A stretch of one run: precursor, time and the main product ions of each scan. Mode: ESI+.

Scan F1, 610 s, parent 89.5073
strong (>30%): 87.004
medium (5-30%): 77.998
weak (<5%): 86.008

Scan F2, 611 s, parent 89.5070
strong (>30%): 87.004
medium (5-30%): 77.998

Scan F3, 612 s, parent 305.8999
strong (>30%): 226.892 282.883
medium (5-30%): 84.045 95.059 188.871 189.878 190.874 197.887 203.917 205.833 206.905 208.884 215.901 222.860 227.892 232.861 244.872 246.856 253.880 254.897 259.895 262.997 264.878 268.877 280.887 280.902 284.899 295.913

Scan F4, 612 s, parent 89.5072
strong (>30%): 87.004
medium (5-30%): 77.999
weak (<5%): 86.007

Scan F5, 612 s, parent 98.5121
strong (>30%): 87.004 96.009
medium (5-30%): 77.999 97.009
weak (<5%): 86.006 88.007 90.948 95.012

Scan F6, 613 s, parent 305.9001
strong (>30%): 208.883 226.894 258.884 282.886
medium (5-30%): 115.974 131.978 162.993 179.882 190.872 191.863 193.864 197.888 200.870 215.903 222.864 225.901 228.894 236.882 239.895 246.867 247.023 253.914 255.877 262.883 264.874 265.878 281.785 281.890

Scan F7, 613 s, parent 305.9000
strong (>30%): 208.881 226.896 253.887 258.895 264.874 282.883
medium (5-30%): 179.880 187.865 197.895 198.898 204.856 207.900 222.864 225.902 232.855 236.875 238.903 240.872 253.857 254.891 255.884 270.873 274.909 280.872 280.907 281.877 302.738 305.902

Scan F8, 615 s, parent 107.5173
strong (>30%): 86.006 87.005 95.011 96.009
medium (5-30%): 77.999 79.058 82.995 88.919 89.943 89.964 90.887 93.020 99.010 100.938 104.018
weak (<5%): 77.002 97.952 99.949 105.012

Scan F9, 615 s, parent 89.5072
strong (>30%): 87.004
medium (5-30%): 77.999 86.006

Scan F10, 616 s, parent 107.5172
strong (>30%): 86.006 87.004 95.012 96.010
medium (5-30%): 77.002 81.995 85.893 86.039 86.090 89.963 99.949 104.018 105.015
weak (<5%): 78.996 97.952

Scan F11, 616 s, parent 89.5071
strong (>30%): 87.004
medium (5-30%): 77.999 86.006
weak (<5%): 88.005

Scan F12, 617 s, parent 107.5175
strong (>30%): 86.005 87.005 95.012 96.008
medium (5-30%): 77.002 79.996 88.884 88.933 89.009 90.948 98.014 99.948
weak (<5%): 90.898 94.012 102.019 103.016 103.952

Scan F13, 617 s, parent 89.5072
strong (>30%): 87.004
medium (5-30%): 77.999
weak (<5%): 86.007

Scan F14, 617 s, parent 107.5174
strong (>30%): 86.007 87.004 95.011 96.009
medium (5-30%): 77.001 88.933 89.961 104.017
weak (<5%): 78.048 80.049 89.012 90.905 90.950 94.015 97.028 97.946 99.014 99.942 100.014 103.984 104.117 105.017

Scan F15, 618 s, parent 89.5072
strong (>30%): 87.004
medium (5-30%): 77.999
weak (<5%): 86.006

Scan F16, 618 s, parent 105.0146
strong (>30%): 77.037 88.932 103.055

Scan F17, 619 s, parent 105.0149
strong (>30%): 79.053 103.055
medium (5-30%): 98.010

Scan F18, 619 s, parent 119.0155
strong (>30%): 96.010 113.964
medium (5-30%): 76.933 86.008 87.004 88.027 88.946 89.941 90.900 90.957 91.961 94.944 95.011 95.990 97.030 105.015 106.033 107.018 108.021 112.950 112.976 114.960 115.965 116.926

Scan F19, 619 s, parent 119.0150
strong (>30%): 96.010 113.964
medium (5-30%): 76.933 78.931 88.952 89.966 90.888 90.946 95.885 96.070 97.001 98.949 103.956 106.036 108.025 110.952 115.968
weak (<5%): 95.952 99.953 108.915 108.956

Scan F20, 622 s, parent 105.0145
strong (>30%): 79.055 97.008
medium (5-30%): 77.983 86.933 88.006 92.015 95.051 97.970

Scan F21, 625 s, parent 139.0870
strong (>30%): 139.088
medium (5-30%): 90.946 99.944 109.078 115.961 116.924 116.977 121.074 125.964 129.979
weak (<5%): 94.044 96.069 110.964 111.946 114.977 117.933 118.943 118.966 119.950 120.009 120.954 126.970 127.020 130.047 130.949 130.978 131.950 133.959

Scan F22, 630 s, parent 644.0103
strong (>30%): 644.011
medium (5-30%): 129.994 184.877 213.962 333.772 339.827 348.058 368.818 373.741 412.135 436.758 459.879 475.928 482.792 496.898 496.955 517.874 518.260 527.440 528.559 529.682 549.818 579.922 586.836 595.100 605.623 612.863 618.298

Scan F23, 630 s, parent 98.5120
strong (>30%): 87.005 96.009
medium (5-30%): 78.001
weak (<5%): 89.940 90.946 97.007

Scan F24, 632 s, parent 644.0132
strong (>30%): 644.008
medium (5-30%): 182.993 204.987 211.947 236.837 270.907 291.033 307.811 331.911 335.992 348.771 358.885 362.107 368.253 371.696 400.763 489.683 504.137 523.194 535.004 536.699 548.530 558.347 562.673 564.899 568.184 619.680 628.817

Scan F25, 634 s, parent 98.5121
strong (>30%): 87.004 96.009
medium (5-30%): 77.994 97.009
weak (<5%): 80.010 86.009 90.942 91.947 95.010

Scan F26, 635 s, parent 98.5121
strong (>30%): 87.004 96.009
medium (5-30%): 77.998 88.024 95.012 97.010
weak (<5%): 86.006 88.000 90.948

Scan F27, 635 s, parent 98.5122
strong (>30%): 87.004 96.010
medium (5-30%): 77.999 88.004 90.947 95.013
weak (<5%): 86.984 90.011 96.076 96.110

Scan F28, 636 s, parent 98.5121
strong (>30%): 87.004 96.009
medium (5-30%): 78.001 86.007 87.041 92.880 96.095 97.003
weak (<5%): 78.999 82.032 90.946 95.014

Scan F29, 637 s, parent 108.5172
strong (>30%): 87.004 96.009
medium (5-30%): 78.001 86.007 95.012
weak (<5%): 90.950 97.027 98.016 99.010 99.947 105.002 106.035

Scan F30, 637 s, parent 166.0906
strong (>30%): 84.961 120.083 124.085
medium (5-30%): 102.969 120.979 123.004 123.087 134.003 135.090 136.998 137.102 139.123 142.057 142.968 143.993 146.033 146.986 150.061 159.974

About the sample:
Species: Escherichia coli
MS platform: maXis 4G
Preparation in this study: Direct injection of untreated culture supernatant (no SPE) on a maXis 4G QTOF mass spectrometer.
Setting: American Gut bloom isolates
Extract: untreated, no SPE
Material: culture supernatant
Method: direct injection, maXis 4G
Data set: AMG Bloom Attack untreated supernatant
